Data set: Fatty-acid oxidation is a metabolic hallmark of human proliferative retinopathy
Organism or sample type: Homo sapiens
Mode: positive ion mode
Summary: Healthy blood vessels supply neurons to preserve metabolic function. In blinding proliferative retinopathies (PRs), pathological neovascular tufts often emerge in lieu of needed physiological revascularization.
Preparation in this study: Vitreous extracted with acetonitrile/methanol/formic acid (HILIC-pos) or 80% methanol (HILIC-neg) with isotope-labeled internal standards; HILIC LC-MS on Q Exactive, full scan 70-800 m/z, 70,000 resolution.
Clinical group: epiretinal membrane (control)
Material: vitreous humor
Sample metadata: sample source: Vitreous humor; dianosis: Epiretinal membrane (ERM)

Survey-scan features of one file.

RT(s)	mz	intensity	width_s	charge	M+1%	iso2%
519	423.955	3.6e5	4	-	-	-
519	170.046	3.5e5	5	-	-	-
519	100.024	3.2e5	5	-	-	-
519	83.015	3.1e5	5	-	-	-
519	355.980	3.1e5	4	-	-	-
519	311.972	3.1e5	4	1	31	19
519	218.984	2.7e5	4	-	-	-
519	425.952	2.3e5	4	1	31	-
519	424.955	2.2e5	4	-	-	-
519	269.949	2.0e5	4	-	-	-
519	323.091	2.0e5	6	-	-	-
519	151.246	1.9e5	6	-	-	-
519	287.959	1.7e5	4	-	-	-
519	296.943	1.7e5	4	-	-	-
519	378.996	1.6e5	4	-	-	-
519	356.980	1.4e5	4	-	-	-
519	402.936	1.4e5	4	-	-	-
519	327.985	1.3e5	4	-	-	-
519	382.928	1.2e5	4	-	-	-
519	237.021	1.1e5	4	-	-	-
520	83.037	6.0e5	5	-	-	-
520	268.960	3.9e5	6	1	26	31
520	141.051	3.8e5	5	1	17	15
520	240.953	3.2e5	4	-	-	-
520	310.975	3.1e5	4	-	-	-
520	203.076	2.6e5	6	-	-	-
520	270.946	2.4e5	4	1	28	29
520	288.956	2.3e5	4	-	-	-
520	314.953	2.1e5	4	-	-	-
520	400.939	2.0e5	4	-	-	-
520	111.006	1.6e5	6	-	-	-
520	357.977	1.5e5	4	-	-	-
520	405.957	1.5e5	4	1	19	18
520	245.995	1.3e5	4	-	-	-
520	268.014	3.5e5	5	1	19	-
520	255.091	3.3e5	4	-	-	-
520	84.011	2.9e5	7	-	-	-
520	250.950	2.5e5	6	-	-	-
520	269.011	2.4e5	4	-	-	-
520	91.542	2.0e5	5	-	-	-
520	277.073	1.5e5	6	-	-	-
520	395.960	1.3e5	4	-	-	-
520	180.073	1.1e5	5	-	-	-
521	193.065	2.3e5	6	-	-	-
521	95.545	1.4e5	4	-	-	-
521	155.030	1.2e5	6	-	-	-
521	83.060	9.9e5	4	1	5	-
521	163.123	6.0e5	5	-	-	-
521	197.041	2.1e5	4	-	-	-
521	154.030	1.1e5	6	-	-	-
522	144.102	3.3e5	4	-	-	-
522	130.063	1.3e5	4	-	-	-
522	262.129	5.3e5	4	1	14	-
523	262.165	2.6e5	5	1	14	-
523	166.086	2.0e5	24	-	-	-
523	130.086	7.4e5	4	-	-	-
524	143.997	3.2e5	2	-	-	-
524	146.092	2.5e5	4	-	-	-
524	166.053	1.2e5	5	-	-	-
525	144.982	9.9e5	15	1	5	-
525	260.149	2.8e5	4	-	-	-
525	266.927	1.3e5	4	-	-	-
525	189.160	1.1e5	4	-	-	-
525	239.966	1.0e6	4	1	10	15
525	280.993	5.4e5	4	1	10	12
525	81.520	3.7e5	2	-	-	-
525	257.977	3.6e5	4	1	14	-
525	198.940	2.4e5	4	-	-	-
525	216.950	2.1e5	4	-	-	-
526	111.039	8.3e5	2	-	-	-
526	369.924	1.2e5	5	-	-	-
526	328.898	1.2e5	4	-	-	-
526	350.892	1.1e5	4	-	-	-
526	129.979	1.7e6	9	-	-	-
526	117.091	7.9e5	23	-	-	-
526	146.980	4.7e5	187	-	-	-
526	79.018	3.2e5	2	-	-	-
526	266.152	1.3e5	5	-	-	-
527	73.065	2.1e6	6	-	-	-
527	157.083	5.2e5	18	-	-	-
527	271.916	1.7e5	4	-	-	-
527	230.186	1.7e5	4	-	-	-
527	154.005	1.3e5	4	-	-	-
527	122.547	1.7e6	4	-	-	-
527	152.947	7.2e5	12	-	-	-
527	474.833	6.0e5	6	1	10	-
527	330.170	5.0e5	5	2	34	-
527	259.937	4.0e5	6	-	-	-
527	88.953	4.0e5	7	-	-	-
527	218.910	3.5e5	7	-	-	-
527	70.013	3.2e5	3	-	-	-
527	323.931	3.1e5	13	-	-	-
527	168.010	2.9e5	7	-	-	-
527	339.068	2.0e5	10	-	-	-
527	112.978	1.9e5	8	-	-	-
527	403.912	1.6e5	5	-	-	-
527	298.042	1.6e5	6	-	-	-
527	133.976	1.5e5	7	-	-	-
527	230.890	1.4e5	3	-	-	-
527	236.921	1.3e5	4	-	-	-
527	139.018	1.2e5	3	-	-	-
527	128.982	1.1e5	8	-	-	-
528	273.955	2.0e6	6	1	6	-
528	208.039	1.8e6	9	1	6	-
528	344.875	1.7e6	6	1	6	-
528	114.091	1.3e6	6	-	-	-
528	385.902	1.3e6	5	1	8	-
528	185.023	1.2e6	8	1	8	-
528	81.520	1.2e6	4	-	-	-
528	171.006	9.6e5	7	-	-	-
528	282.905	9.1e5	15	-	-	-
528	99.531	8.9e5	8	-	-	-
528	362.886	6.4e5	6	-	-	-
528	219.054	3.0e5	6	-	-	-
528	300.915	2.2e5	12	-	-	-
528	92.522	1.8e5	4	-	-	-
528	426.928	1.1e5	4	-	-	-
528	111.039	1.2e6	5	-	-	-
528	102.535	3.7e5	8	-	-	-
528	91.027	3.0e5	6	-	-	-
528	97.991	2.8e5	8	-	-	-
528	394.858	2.6e5	12	-	-	-
528	123.049	2.5e5	4	-	-	-
528	515.860	2.2e5	3	-	-	-
528	250.939	2.2e5	6	-	-	-
528	172.133	1.6e5	6	-	-	-
528	147.990	1.4e5	7	-	-	-
529	176.128	3.6e5	6	1	12	-
529	102.970	2.7e5	8	-	-	-
529	412.862	2.5e5	10	-	-	-
529	604.791	1.6e5	6	-	-	-
529	88.023	1.3e5	5	-	-	-
530	85.028	1.0e6	4	-	-	-
530	205.120	7.6e5	4	1	10	-
530	70.013	4.5e5	5	-	-	-
530	193.974	4.3e5	12	-	-	-
530	203.794	2.5e5	5	-	-	-
530	111.541	1.6e5	6	-	-	-
530	183.005	1.5e5	6	-	-	-
530	126.989	2.1e6	7	-	-	-
530	145.049	1.8e6	5	1	8	-
530	226.105	1.4e6	4	1	11	-
530	205.120	8.7e5	4	1	9	-
530	167.031	6.6e5	4	1	4	-
530	242.079	5.5e5	5	1	9	-
530	144.102	3.4e5	5	-	-	-
530	203.791	1.3e5	5	-	-	-
530	162.007	1.3e5	5	-	-	-
530	316.052	1.1e5	3	-	-	-
531	94.065	1.3e6	5	1	7	-
531	160.133	4.4e5	4	1	8	-
531	169.017	1.6e5	8	-	-	-
531	102.091	1.4e5	5	-	-	-
532	250.178	1.7e5	17	-	-	-
533	73.065	2.0e6	2	-	-	-
533	89.060	1.5e6	6	-	-	-
533	118.065	6.9e5	23	-	-	-
533	204.119	1.8e5	2	-	-	-
533	266.152	1.4e5	7	-	-	-
534	166.086	2.1e5	6	-	-	-
534	129.052	1.8e5	13	-	-	-
534	118.086	1.8e6	2	-	-	-
534	141.000	8.2e5	5	1	7	-
535	73.065	1.9e6	3	-	-	-
535	138.055	1.7e6	2	-	-	-
535	162.112	1.9e6	2	-	-	-
536	167.009	1.1e5	5	-	-	-
536	171.149	1.7e6	27	-	-	-
536	229.129	1.1e5	6	-	-	-
537	149.023	7.0e5	14	-	-	-
537	160.037	4.3e5	4	1	7	-
537	176.011	4.2e5	4	-	-	-
538	102.091	1.1e5	8	-	-	-
538	248.149	1.8e6	5	-	-	-
538	89.060	1.7e6	9	-	-	-
538	114.091	1.4e6	10	-	-	-
538	123.092	7.4e5	8	1	7	-
538	123.080	1.2e5	10	-	-	-
539	162.109	1.4e6	2	-	-	-
539	162.105	2.6e5	6	-	-	-
539	353.219	2.2e5	8	1	20	-
539	162.168	2.0e5	2	-	-	-
539	163.110	5.0e5	2	1	19	-
539	200.068	4.2e5	5	-	-	-
539	350.892	3.2e5	19	-	-	-
539	143.082	1.3e5	4	-	-	-
539	103.039	1.3e5	3	-	-	-
540	184.094	1.4e6	4	1	7	-
540	125.021	2.6e5	4	-	-	-
540	249.153	2.3e5	5	-	-	-
540	228.196	1.4e5	10	-	-	-
541	163.109	9.0e5	5	1	11	-
541	217.107	6.5e5	24	-	-	-
541	161.114	1.4e5	3	-	-	-
541	86.060	1.1e5	12	-	-	-
541	162.347	5.6e5	6	-	-	-
541	79.021	3.5e5	151	-	-	-
541	81.520	3.2e5	3	-	-	-
541	161.879	3.0e5	6	-	-	-
541	161.877	1.8e5	5	-	-	-
541	323.217	1.4e5	3	-	-	-
541	215.089	1.1e5	25	-	-	-
542	301.173	6.7e5	4	1	7	-
542	188.128	5.6e5	5	1	8	-
542	269.124	1.5e5	4	-	-	-
543	162.115	1.5e6	7	-	-	-
543	279.191	7.3e5	4	1	13	-
543	163.118	3.4e5	6	-	-	-
543	220.934	2.3e5	19	-	-	-
543	230.140	1.2e5	2	-	-	-
543	273.121	2.4e5	3	-	-	-
543	162.120	2.4e5	7	-	-	-
544	235.165	6.6e5	3	1	6	-
544	212.074	3.1e5	74	-	-	-
544	223.988	1.9e5	196	-	-	-
545	73.065	2.2e6	5	-	-	-
546	144.982	9.9e5	10	-	-	-
546	288.922	3.0e5	16	-	-	-
547	90.526	2.5e5	13	-	-	-
548	89.060	1.6e6	7	-	-	-
548	144.102	2.1e5	5	-	-	-
549	144.982	1.0e6	8	-	-	-
550	141.000	9.3e5	9	-	-	-
550	250.178	1.3e5	9	-	-	-
550	265.177	1.1e5	10	-	-	-
551	118.065	6.9e5	7	-	-	-
551	100.076	4.3e5	4	-	-	-
551	129.052	1.5e5	10	-	-	-
552	73.065	1.9e6	2	-	-	-
552	114.091	1.3e6	8	-	-	-
552	241.031	7.9e5	8	1	6	9
552	176.122	2.7e5	2	-	-	-
552	199.119	1.6e5	5	-	-	-
552	90.977	1.2e5	9	-	-	-
553	138.055	1.9e5	4	-	-	-
553	73.065	2.0e6	3	-	-	-
554	158.092	3.3e5	2	-	-	-
554	70.065	1.1e5	3	-	-	-
555	175.114	6.3e5	3	-	-	-
555	292.198	1.4e5	8	-	-	-
555	175.110	1.3e5	2	-	-	-
555	175.111	1.2e5	6	-	-	-
555	100.076	4.5e5	25	-	-	-
555	259.071	3.7e5	6	-	-	-
555	281.053	2.9e5	7	1	9	-
556	130.097	1.0e6	3	1	6	-
556	219.083	9.7e5	7	-	-	-
556	157.108	2.5e5	3	-	-	-
556	409.159	1.9e5	5	1	19	-
556	254.092	1.5e5	6	-	-	-
556	180.074	1.4e5	6	-	-	-
556	89.060	1.5e6	3	-	-	-
556	349.230	1.2e6	5	1	14	-
556	158.092	1.1e6	6	1	5	-
556	213.075	5.3e5	7	1	9	6
556	179.090	5.0e5	6	1	7	-
556	393.194	3.7e5	4	1	13	-
556	175.382	2.1e5	7	-	-	-
556	214.084	1.2e5	16	-	-	-
556	174.857	1.2e5	7	-	-	-
556	231.076	1.1e5	5	-	-	-
556	405.150	1.1e5	3	-	-	-
557	176.116	1.6e6	7	1	6	-
557	189.134	1.1e6	2	-	-	-
557	144.982	8.5e5	5	-	-	-
557	387.177	2.1e5	5	1	10	-
557	403.150	1.4e5	4	-	-	-
557	415.176	1.1e5	5	-	-	-
558	235.057	1.7e5	6	-	-	-
558	171.149	1.7e6	15	-	-	-
558	176.124	1.4e5	7	-	-	-
559	116.071	1.6e6	6	-	-	-
559	149.023	7.3e5	31	-	-	-
559	349.041	1.2e5	7	-	-	-
559	276.101	1.1e5	5	-	-	-
559	73.065	2.2e6	4	-	-	-
559	144.102	1.6e6	2	-	-	-
559	84.960	1.0e6	8	-	-	-
559	141.000	8.5e5	5	-	-	-
559	132.102	3.1e5	7	-	-	-
559	242.113	1.3e5	5	-	-	-
560	112.087	2.3e5	5	-	-	-
561	70.065	5.3e5	4	-	-	-
562	83.060	5.6e5	10	1	5	-
562	217.049	1.9e5	6	-	-	-
562	239.031	1.9e5	6	-	-	-
562	70.065	8.2e5	6	1	5	-
563	115.087	1.7e6	9	1	4	-
563	177.061	5.9e5	5	1	5	-
563	141.113	1.7e5	5	-	-	-
564	114.091	1.4e6	4	-	-	-
564	166.086	1.3e5	5	-	-	-
564	84.960	7.6e5	5	-	-	-
565	144.982	9.0e5	26	-	-	-
565	288.922	1.2e5	8	-	-	-
565	130.086	1.7e6	2	-	-	-
566	141.000	8.6e5	4	-	-	-
566	175.115	1.8e5	5	-	-	-
566	118.065	6.7e5	38	-	-	-
567	114.091	1.3e6	2	-	-	-
567	129.102	8.9e5	2	-	-	-
567	155.079	3.6e5	8	-	-	-
567	253.047	2.1e5	11	-	-	-
567	173.103	1.2e5	5	-	-	-
568	89.060	1.7e6	4	-	-	-
568	84.960	6.8e5	4	-	-	-
568	231.065	5.0e5	8	1	9	-
568	158.117	4.7e5	5	1	10	-
568	689.322	1.8e5	4	1	31	-
569	72.081	6.0e5	2	-	-	-
569	331.165	5.9e5	6	1	17	-
569	359.164	5.4e5	5	1	14	-
569	353.147	3.9e5	5	1	16	-
569	477.271	3.2e5	4	1	22	-
569	527.252	3.0e5	4	1	21	-
569	101.107	2.8e5	5	-	-	-
569	347.138	2.5e5	4	-	-	-
569	499.253	2.4e5	5	1	24	-
569	369.119	2.2e5	5	-	-	-
569	102.091	1.8e5	15	-	-	-
569	683.305	1.7e5	4	1	31	-
569	147.315	1.4e5	5	-	-	-
569	156.077	1.7e6	4	-	-	-
569	226.086	2.1e5	8	-	-	-
569	437.191	1.8e5	3	-	-	-
569	112.076	1.6e5	5	-	-	-
570	521.235	5.2e5	4	1	11	-
570	207.051	2.2e5	7	-	-	-
571	117.091	8.4e5	10	-	-	-
571	110.071	3.7e5	3	-	-	-
571	226.116	3.4e5	4	-	-	-
571	204.134	2.3e5	5	-	-	-
571	89.107	1.2e5	4	-	-	-
571	130.105	1.2e5	3	-	-	-
571	72.081	7.8e5	4	1	4	-
571	215.139	2.7e5	16	1	14	-
571	132.077	1.2e5	14	-	-	-
572	114.091	1.3e6	5	-	-	-
572	203.150	1.4e5	5	-	-	-
572	89.060	1.6e6	9	-	-	-
572	162.112	1.5e6	17	-	-	-
573	214.118	2.1e5	4	-	-	-
573	236.100	1.2e5	4	-	-	-
573	189.134	1.9e6	5	1	7	-
573	167.013	1.6e6	54	-	-	-
573	205.155	1.1e5	5	-	-	-
574	118.086	3.6e5	32	-	-	-
576	166.086	3.0e5	8	1	10	-
576	217.155	1.7e5	6	1	12	-
577	141.000	8.6e5	16	-	-	-
577	84.960	6.4e5	13	-	-	-
577	174.124	1.3e5	5	-	-	-
578	203.139	1.5e5	6	-	-	-
578	191.139	7.9e5	5	1	7	-
578	117.091	7.7e5	9	-	-	-
578	213.121	1.6e5	6	-	-	-
579	171.149	1.7e6	10	-	-	-
579	110.071	1.2e6	13	1	5	-
579	100.076	4.2e5	3	-	-	-
579	262.011	1.1e5	12	-	-	-
579	200.041	4.6e5	14	-	-	-
580	178.059	1.7e6	13	1	6	-
580	89.060	1.4e6	3	-	-	-
581	240.029	1.3e5	12	-	-	-
584	144.102	6.7e5	5	1	6	-
586	89.060	1.7e6	8	-	-	-
586	171.149	1.6e6	8	-	-	-
586	114.091	1.3e6	14	-	-	-
586	117.091	8.1e5	6	-	-	-
586	149.023	6.8e5	8	-	-	-
586	84.960	5.7e5	31	-	-	-
586	100.076	4.4e5	8	-	-	-
586	195.102	1.4e5	117	-	-	-
588	83.060	5.3e5	70	-	-	-
588	126.103	5.2e5	5	1	7	-
588	204.153	1.0e6	5	1	3	-
588	130.086	8.8e5	8	-	-	-
588	204.147	1.6e5	5	-	-	-
588	172.108	1.4e5	5	-	-	-
588	276.155	1.2e5	7	-	-	-
590	302.135	1.2e5	8	1	17	-
591	89.060	1.6e6	3	-	-	-
591	117.091	7.6e5	5	-	-	-
593	73.065	1.9e6	3	-	-	-
593	178.086	1.3e5	5	-	-	-
594	144.982	8.0e5	23	-	-	-
595	73.065	2.2e6	3	-	-	-
595	89.060	1.6e6	4	-	-	-
595	149.023	7.1e5	16	-	-	-
597	73.065	1.9e6	3	-	-	-
597	265.112	5.4e5	5	1	13	-
597	122.071	2.3e5	4	-	-	-
598	182.985	5.8e5	5	-	-	-
600	171.149	1.6e6	46	-	-	-
600	188.176	1.2e6	9	1	8	-
601	125.986	2.1e6	12	-	-	-
601	73.065	2.0e6	3	-	-	-
604	182.985	6.1e5	5	1	5	-
604	214.056	1.5e5	8	-	-	-
606	100.076	4.6e5	38	-	-	-
